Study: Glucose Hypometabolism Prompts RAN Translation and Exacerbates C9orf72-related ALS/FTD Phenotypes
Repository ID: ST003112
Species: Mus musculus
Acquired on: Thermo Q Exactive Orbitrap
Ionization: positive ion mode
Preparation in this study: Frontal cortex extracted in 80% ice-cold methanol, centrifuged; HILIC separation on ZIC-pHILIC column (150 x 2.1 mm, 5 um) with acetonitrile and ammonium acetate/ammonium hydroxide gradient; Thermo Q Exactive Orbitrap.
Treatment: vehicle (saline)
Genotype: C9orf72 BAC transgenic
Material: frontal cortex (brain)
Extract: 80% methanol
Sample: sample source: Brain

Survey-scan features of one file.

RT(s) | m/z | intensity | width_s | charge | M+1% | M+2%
276 | 200.139 | 2.2e4 | 18 | - | - | -
277 | 244.153 | 4.8e4 | 24 | - | - | -
277 | 176.143 | 2.6e4 | 48 | - | - | -
277 | 162.058 | 2.0e4 | 14 | - | - | -
278 | 244.932 | 2.7e4 | 90 | - | - | -
280 | 186.127 | 2.8e4 | 32 | - | - | -
280 | 156.998 | 2.6e4 | 12 | - | - | -
280 | 131.089 | 2.3e4 | 42 | - | - | -
280 | 132.165 | 1.9e4 | 16 | - | - | -
281 | 322.909 | 4.3e4 | 75 | - | - | -
281 | 155.154 | 2.0e4 | 30 | - | - | -
281 | 179.994 | 1.9e4 | 106 | - | - | -
281 | 163.125 | 1.9e4 | 31 | - | - | -
283 | 137.045 | 9.9e4 | 115 | - | - | -
283 | 185.114 | 3.2e4 | 151 | - | - | -
283 | 162.076 | 2.7e4 | 99 | - | - | -
283 | 184.133 | 1.8e4 | 19 | - | - | -
284 | 238.179 | 2.3e5 | 45 | 1 | 18 | -
284 | 297.082 | 1.0e5 | 16 | - | - | -
284 | 194.153 | 9.1e4 | 35 | - | - | -
284 | 206.991 | 4.5e4 | 160 | - | - | -
284 | 266.138 | 2.5e4 | 19 | - | - | -
284 | 163.139 | 2.0e4 | 31 | - | - | -
285 | 319.063 | 4.1e4 | 16 | - | - | -
285 | 284.163 | 4.0e4 | 27 | - | - | -
285 | 201.138 | 3.6e4 | 31 | - | - | -
285 | 444.893 | 2.1e4 | 86 | - | - | -
289 | 127.050 | 2.9e4 | 137 | - | - | -
291 | 240.101 | 2.4e5 | 21 | 1 | 16 | -
291 | 173.080 | 2.3e5 | 15 | 1 | 9 | -
291 | 273.072 | 6.3e4 | 17 | - | - | -
291 | 155.070 | 4.3e4 | 17 | - | - | -
291 | 174.185 | 3.0e4 | 28 | - | - | -
291 | 170.117 | 3.0e4 | 25 | - | - | -
291 | 88.112 | 2.4e4 | 153 | - | - | -
291 | 129.146 | 2.1e4 | 89 | - | - | -
292 | 222.004 | 5.7e4 | 90 | - | - | -
292 | 208.990 | 3.7e4 | 117 | - | - | -
292 | 184.107 | 2.3e4 | 81 | - | - | -
292 | 262.980 | 2.2e4 | 78 | - | - | -
292 | 206.027 | 2.1e4 | 65 | - | - | -
292 | 208.132 | 2.0e4 | 75 | - | - | -
293 | 232.168 | 4.0e4 | 26 | - | - | -
295 | 314.179 | 6.3e4 | 19 | - | - | -
295 | 114.055 | 3.4e4 | 161 | - | - | -
295 | 225.071 | 2.1e4 | 25 | - | - | -
295 | 142.049 | 1.9e4 | 96 | - | - | -
295 | 187.107 | 1.8e4 | 33 | - | - | -
296 | 74.060 | 9.9e4 | 153 | - | - | -
296 | 377.144 | 4.4e4 | 20 | - | - | -
296 | 83.062 | 3.8e4 | 17 | - | - | -
296 | 168.945 | 3.0e4 | 91 | - | - | -
296 | 250.179 | 2.4e4 | 83 | - | - | -
296 | 200.106 | 2.2e4 | 42 | - | - | -
296 | 327.007 | 2.2e4 | 120 | - | - | -
296 | 170.128 | 1.9e4 | 22 | - | - | -
297 | 210.112 | 7.6e4 | 41 | - | - | -
297 | 139.050 | 4.0e4 | 153 | - | - | -
297 | 157.133 | 3.7e4 | 162 | - | - | -
297 | 208.074 | 3.0e4 | 49 | - | - | -
297 | 183.061 | 2.9e4 | 83 | - | - | -
297 | 479.642 | 2.8e4 | 13 | - | - | -
297 | 228.122 | 1.8e4 | 36 | - | - | -
299 | 152.070 | 6.2e4 | 44 | - | - | -
299 | 115.086 | 5.7e4 | 165 | - | - | -
299 | 166.051 | 3.2e4 | 32 | - | - | -
299 | 184.111 | 2.2e4 | 19 | - | - | -
299 | 209.138 | 2.1e4 | 16 | - | - | -
299 | 202.107 | 2.0e4 | 24 | - | - | -
299 | 265.176 | 1.8e4 | 21 | - | - | -
300 | 182.031 | 4.6e4 | 75 | - | - | -
300 | 83.058 | 3.7e4 | 15 | - | - | -
300 | 293.169 | 3.6e4 | 11 | - | - | -
300 | 248.163 | 3.4e4 | 101 | - | - | -
300 | 198.127 | 3.2e4 | 162 | - | - | -
300 | 154.122 | 2.9e4 | 36 | - | - | -
300 | 394.351 | 2.4e4 | 122 | - | - | -
301 | 232.169 | 5.2e4 | 11 | - | - | -
301 | 145.133 | 3.8e4 | 16 | - | - | -
301 | 232.141 | 3.7e4 | 9 | - | - | -
301 | 247.096 | 3.3e4 | 150 | - | - | -
301 | 710.946 | 2.6e4 | 16 | - | - | -
301 | 193.133 | 2.5e4 | 57 | - | - | -
301 | 669.139 | 2.5e4 | 7 | - | - | -
301 | 185.021 | 2.2e4 | 45 | - | - | -
302 | 174.127 | 8.2e4 | 155 | - | - | -
302 | 197.064 | 5.9e4 | 9 | - | - | -
302 | 203.138 | 5.8e4 | 14 | - | - | -
302 | 371.079 | 5.7e4 | 9 | - | - | -
302 | 190.122 | 2.9e4 | 10 | - | - | -
302 | 683.135 | 2.7e4 | 6 | - | - | -
304 | 372.076 | 2.7e5 | 13 | 1 | 14 | -
304 | 390.087 | 9.7e4 | 9 | - | - | -
304 | 199.038 | 6.4e4 | 75 | - | - | -
304 | 400.242 | 5.4e4 | 33 | - | - | -
304 | 175.082 | 3.8e4 | 9 | - | - | -
304 | 136.086 | 2.0e4 | 47 | - | - | -
305 | 268.054 | 9.7e4 | 5 | - | - | -
305 | 218.211 | 9.1e4 | 12 | - | - | -
305 | 123.091 | 7.0e4 | 7 | - | - | -
